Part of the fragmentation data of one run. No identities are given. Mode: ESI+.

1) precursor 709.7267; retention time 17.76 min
m/e	height
313.321	100
184.074	18
130.159	15
185.076	10
186.076	5
314.328	5
397.415	5
57.072	4
467.227	3
663.561	3
419.397	2

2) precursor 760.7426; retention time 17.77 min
m/e	height
391.364	100
392.369	73
184.073	6
369.379	6
743.628	6
420.399	6
550.795	5
533.361	4
164.009	4
478.332	3
353.194	3
101.057	3
397.409	3
186.077	3
365.297	3
67.017	3
85.097	2
363.330	2

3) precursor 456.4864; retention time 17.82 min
m/e	height
60.080	100
397.417	35
61.084	7
456.489	6
103.056	6
186.220	5
449.269	5
438.413	4
88.114	4
135.088	3
253.235	3
102.128	2
424.441	2
299.278	2

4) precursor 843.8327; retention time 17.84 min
m/e	height
475.458	100
391.365	62
397.415	44
420.399	10
419.395	8
447.427	5
104.106	4
446.290	4
192.939	3
692.890	3
447.382	3
837.233	3
591.752	3
392.365	3
428.281	3
447.273	3
281.055	3
524.304	3

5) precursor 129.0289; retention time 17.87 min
m/e	height
97.003	100
56.942	34
79.012	25
84.958	14
76.996	8
72.938	6
55.054	4
109.020	3
68.980	3
98.973	2

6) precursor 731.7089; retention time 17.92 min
m/e	height
184.072	100
419.397	81
335.303	46
185.076	12
336.305	4
420.399	4
73.028	2
87.093	2
161.104	2

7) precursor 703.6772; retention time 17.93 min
m/e	height
184.073	100
391.364	40
335.302	39
392.366	3
125.001	3
336.303	2

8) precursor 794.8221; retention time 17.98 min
m/e	height
398.417	100
397.413	95
370.381	18
186.221	9
241.158	8
792.595	8
480.491	8
415.717	7
110.068	7
724.398	7
671.390	6
492.259	6
436.244	6
427.260	6
482.288	6
476.822	5
499.296	5
133.098	5

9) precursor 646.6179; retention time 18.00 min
m/e	height
646.615	100
391.367	22
641.076	14
335.300	12
517.225	7
630.805	5
630.420	4
314.317	4
484.345	3
256.259	3
600.339	3
636.833	3
392.362	3
278.066	2
542.304	2
623.160	2
616.256	2
601.054	2

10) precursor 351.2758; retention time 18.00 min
m/e	height
244.901	100
282.850	100
97.098	77
147.986	74
264.264	73
95.084	69
57.068	67
255.921	64
95.011	59
300.849	58
147.079	53
99.079	52
319.237	51
140.141	47
300.932	42
259.017	41
138.918	40
310.999	35

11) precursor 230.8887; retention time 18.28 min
m/e	height
84.959	100
198.940	47
156.889	46
173.047	24
182.933	17
129.056	14
194.957	13
150.960	12
181.003	11
124.937	11
84.042	10
141.983	9
167.000	8
117.968	6
154.947	6
97.970	6
219.100	5
166.962	5

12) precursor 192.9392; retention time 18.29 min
m/e	height
131.007	100
161.021	62
84.960	27
174.994	19
144.976	18
103.011	18
89.028	17
102.998	16
120.984	15
128.957	14
142.947	14
86.950	11
117.033	11
142.983	10
58.962	10
130.011	10
150.124	9
156.954	9

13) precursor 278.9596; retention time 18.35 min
m/e	height
278.958	100
246.943	52
214.915	36
232.883	19
247.046	17
246.894	16
260.943	16
260.964	15
237.969	15
230.945	14
260.985	12
242.985	10
247.952	9
246.855	9
218.976	9
270.875	9
251.008	9
262.886	8

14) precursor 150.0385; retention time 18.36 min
m/e	height
117.989	100
119.986	99
117.971	84
150.038	54
102.948	51
84.959	42
119.950	22
132.029	21
104.962	20
55.933	16
116.986	13
85.965	10
118.018	8
123.001	8
133.024	6
72.935	4
87.960	4
122.009	4

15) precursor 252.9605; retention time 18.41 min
m/e	height
220.932	100
220.860	59
203.906	53
220.966	47
208.949	44
163.119	36
234.976	33
178.977	32
234.883	30
84.959	29
168.935	27
213.931	24
216.935	24
206.922	20
235.076	19
84.968	12
233.029	12
206.981	11

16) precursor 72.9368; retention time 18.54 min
m/e	height
72.936	100
63.490	20
55.052	14
59.468	4

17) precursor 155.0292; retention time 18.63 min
m/e	height
95.008	100
75.002	25
92.993	21
76.996	16
123.002	15
124.962	15
62.982	10
122.926	10
106.953	8
107.029	7
84.960	6
90.901	6
118.920	5
64.998	5
108.963	4
113.016	4
124.005	4
82.979	4

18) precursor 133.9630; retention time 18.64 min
m/e	height
102.009	100
133.962	20
101.008	11
101.962	8
71.929	6
89.968	5
69.982	5
87.954	4
117.934	3
121.945	3
116.986	2
126.944	2
89.937	2

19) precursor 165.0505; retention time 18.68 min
m/e	height
88.968	100
86.952	55
100.933	45
103.014	38
117.029	34
56.942	33
104.992	23
132.903	15
102.945	14
147.038	12
87.019	10
74.952	7
119.009	7
101.007	7
116.992	7
88.913	6
133.025	6
120.952	5

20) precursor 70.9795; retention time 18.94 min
m/e	height
70.981	100
56.963	19
57.016	9
50.003	6

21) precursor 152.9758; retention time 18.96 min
m/e	height
152.979	100
135.023	61
120.980	36
122.969	30
121.006	18
136.926	11
116.986	9
84.960	9
134.957	8
124.960	4
134.997	4
109.024	3
143.918	3
71.951	2
88.953	2
120.951	2
137.928	2
120.930	1

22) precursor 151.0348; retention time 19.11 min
m/e	height
103.014	100
133.023	69
119.007	51
116.931	32
88.997	23
56.935	23
118.988	22
109.930	17
73.004	17
100.931	16
90.903	13
104.999	13
122.948	12
118.922	12
84.960	10
95.015	9
100.956	9
86.963	8

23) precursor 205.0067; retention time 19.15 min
m/e	height
187.001	100
172.986	90
154.974	12
168.955	10
168.990	10
186.969	9
186.942	9
98.984	8
157.898	7
179.891	3
174.947	3
188.068	2

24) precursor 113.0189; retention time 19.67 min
m/e	height
113.019	100
95.008	92
84.960	90
68.982	18
96.952	14
68.997	6
93.014	6
85.962	5
76.927	4
82.997	3
94.935	3
95.120	3
98.955	2
85.101	2

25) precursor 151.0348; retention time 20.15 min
m/e	height
151.036	100
132.957	31
133.025	29
132.901	27
122.947	11
132.986	10
59.939	9
88.968	8
106.942	5
141.939	4
115.024	4
114.968	3
100.040	1
122.978	1

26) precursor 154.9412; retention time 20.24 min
m/e	height
123.003	100
136.931	31
136.979	14
154.941	12
122.929	12
84.957	8
129.947	7
124.968	7
107.980	6
137.012	5
148.896	4
118.943	4
80.991	3
152.952	3

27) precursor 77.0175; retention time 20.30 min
m/e	height
77.017	100
75.001	64
58.969	58
67.974	33
58.954	16
58.997	12
56.992	8
56.964	3

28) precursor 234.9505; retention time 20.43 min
m/e	height
198.930	100
216.937	25
189.038	17
193.895	15
170.939	15
124.964	14
202.933	12
174.968	12
172.930	9
200.882	8
184.930	8
136.928	8
202.969	7
178.937	7
56.965	6
198.983	6
142.917	6
216.828	5

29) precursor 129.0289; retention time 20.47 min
m/e	height
56.942	100
97.005	59
84.960	37
72.935	19
100.931	17
85.025	13
83.009	13
55.934	9
100.952	9
56.964	9
68.979	8
55.000	6
52.947	5
109.024	4
96.961	4
97.967	3
61.028	3
119.934	3

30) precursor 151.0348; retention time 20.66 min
m/e	height
103.015	100
88.997	65
133.023	56
56.942	35
122.949	34
86.954	32
104.991	30
88.976	26
118.922	26
119.007	25
102.977	23
68.983	21
132.901	16
78.996	16
132.954	15
100.955	13
62.945	13
88.913	11

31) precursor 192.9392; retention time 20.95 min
m/e	height
84.959	100
142.946	16
148.952	14
156.977	12
169.924	11
98.943	11
156.957	10
102.996	9
128.955	9
118.941	8
100.930	7
174.970	7
101.933	6
129.911	6
142.994	5
102.967	4
130.938	4
116.961	3

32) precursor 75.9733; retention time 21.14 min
m/e	height
75.974	100
71.682	4

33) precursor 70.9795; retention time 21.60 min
m/e	height
70.980	100
68.984	6

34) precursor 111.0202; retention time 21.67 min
m/e	height
93.012	100
111.022	52
60.985	7
92.977	6
92.946	5
74.930	4
78.982	4
84.961	3
101.961	2

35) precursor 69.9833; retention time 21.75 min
m/e	height
69.980	100
51.991	46
52.028	2

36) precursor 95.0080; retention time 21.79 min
m/e	height
95.008	100
75.002	11
76.994	11
80.959	8
76.961	6
92.993	4
56.964	4
76.927	3
60.987	2
84.961	2
56.973	1
80.991	1
77.016	1
81.000	1

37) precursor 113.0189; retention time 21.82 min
m/e	height
113.019	100
95.008	92
84.959	37
94.976	5
96.948	4
62.983	3
76.960	3
85.062	2

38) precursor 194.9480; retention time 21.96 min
m/e	height
84.959	100
150.964	46
166.960	42
148.953	20
138.965	17
122.968	15
167.899	12
104.956	10
176.893	10
132.964	9
164.978	9
158.899	8
156.950	8
130.966	8
60.054	7
176.923	6
176.954	5
142.944	5

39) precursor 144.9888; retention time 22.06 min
m/e	height
144.992	100
84.960	35
98.986	27
116.946	19
113.005	11
84.937	9
126.985	9
100.931	8
72.958	6
61.038	5
112.930	5
101.984	5
88.953	3
99.059	3
128.946	3
114.918	2
92.883	1
112.952	1

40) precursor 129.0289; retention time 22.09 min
m/e	height
56.942	100
97.003	97
84.960	61
68.982	30
68.997	26
100.932	17
85.012	15
72.936	15
79.013	15
100.948	14
105.919	10
107.006	9
56.964	9
88.949	8
110.974	7
92.948	7
109.025	7
52.952	6

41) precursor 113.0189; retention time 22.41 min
m/e	height
113.018	100
95.008	99
84.960	57
107.979	16
68.982	13
94.939	12
76.999	9
89.977	7
94.973	3
64.996	2

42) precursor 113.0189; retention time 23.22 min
m/e	height
95.008	100
113.018	98
84.959	62
68.981	14
94.939	11
57.068	11
96.947	9
94.973	7
103.950	6
75.003	4
89.971	4

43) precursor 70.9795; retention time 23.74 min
m/e	height
70.983	100
67.880	9

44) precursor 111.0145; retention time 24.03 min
m/e	height
93.012	100
92.943	12
95.015	3
97.958	2

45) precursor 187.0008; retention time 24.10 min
m/e	height
187.002	100
168.955	78
136.930	44
168.924	43
154.984	29
138.979	29
62.982	23
166.992	20
154.998	20
53.978	11
154.935	7
168.880	6
111.125	6
84.958	6
79.921	3

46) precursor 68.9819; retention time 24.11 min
m/e	height
59.972	100
68.980	95
60.003	5

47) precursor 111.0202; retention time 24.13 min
m/e	height
93.012	100
111.021	44
75.001	8
92.942	6
74.932	2
83.006	2

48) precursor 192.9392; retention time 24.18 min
m/e	height
84.959	100
146.961	29
160.987	28
157.939	26
128.985	26
138.935	24
156.971	21
192.938	20
88.074	17
100.932	15
138.967	13
109.021	12
102.934	12
114.969	11
116.954	10
88.948	10
174.938	9
174.967	9

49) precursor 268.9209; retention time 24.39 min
m/e	height
250.908	100
218.935	90
232.900	51
214.938	32
222.918	17
186.912	16
240.880	13
204.884	11
200.933	11
232.937	11
250.870	10
135.997	10
218.999	10
160.913	6
225.922	5
50.035	5
196.915	5
234.836	4

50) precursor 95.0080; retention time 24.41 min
m/e	height
95.008	100
76.964	16
76.999	16
92.992	14
84.959	6

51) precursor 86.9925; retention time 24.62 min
m/e	height
86.992	100
68.982	65
59.005	2

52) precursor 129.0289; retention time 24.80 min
m/e	height
56.943	100
97.004	47
84.959	28
79.013	19
85.024	16
83.008	10
88.952	10
100.932	9
85.012	7
68.981	5
82.961	5
59.007	5
100.954	4
75.000	4
100.964	4
115.016	4
78.982	3
72.938	3

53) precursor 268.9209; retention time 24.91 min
m/e	height
250.911	100
222.914	39
200.929	35
232.955	31
218.928	25
136.931	22
230.901	18
214.940	13
217.936	13
88.975	12
214.898	9
220.197	8
250.971	8
255.247	7
250.863	7
204.904	7
205.183	7
252.275	6

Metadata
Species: Mus musculus
Acquired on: 6545 Q-TOF LC/MS
Treatment: no ARDS, untreated
Extract: chloroform-methanol-water (1:3:1)
Health: healthy
Material: bronchoalveolar lavage fluid
Latitude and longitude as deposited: 40.00 N, 83.02 W
Data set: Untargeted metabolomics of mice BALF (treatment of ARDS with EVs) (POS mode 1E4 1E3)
